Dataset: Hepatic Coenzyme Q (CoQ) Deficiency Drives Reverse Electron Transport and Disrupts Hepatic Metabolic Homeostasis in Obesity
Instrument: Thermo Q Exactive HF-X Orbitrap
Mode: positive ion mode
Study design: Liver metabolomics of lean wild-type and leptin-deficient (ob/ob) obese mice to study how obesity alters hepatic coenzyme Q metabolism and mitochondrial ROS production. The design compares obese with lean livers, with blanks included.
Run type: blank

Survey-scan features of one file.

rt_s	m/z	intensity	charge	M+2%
11	115.123	2.7e4	-	-
11	274.910	7.6e3	-	-
12	302.869	2.1e4	-	-
12	227.176	1.2e4	-	-
14	140.107	9.6e3	-	-
14	239.998	8.5e3	-	-
15	229.236	1.1e4	-	-
15	138.092	1.1e4	-	-
15	152.127	9.6e3	-	-
15	202.000	9.4e3	-	-
16	350.897	1.5e4	-	-
16	126.022	1.2e4	-	-
16	260.906	1.2e4	-	-
16	236.945	1.1e4	-	-
16	196.885	8.6e3	-	-
17	95.061	1.4e4	-	-
17	122.970	1.1e4	-	-
17	298.987	7.7e3	-	-
19	356.978	2.3e4	-	-
19	372.231	9.6e3	-	-
20	159.149	2.8e4	-	-
20	462.876	1.7e4	-	-
20	233.202	1.2e4	-	-
20	182.975	1.0e4	-	-
20	399.347	9.1e3	-	-
20	256.976	8.1e3	-	-
20	204.901	7.5e3	-	-
22	231.981	1.2e4	-	-
22	338.911	1.2e4	-	-
22	148.095	1.1e4	-	-
23	317.981	1.2e4	-	-
23	434.813	1.1e4	-	-
25	170.926	1.1e4	-	-
25	186.025	8.6e3	-	-
25	114.114	8.4e3	-	-
25	164.967	7.9e3	-	-
27	163.112	1.1e4	-	-
27	161.968	1.1e4	-	-
27	337.984	1.0e4	-	-
29	126.022	1.5e4	-	-
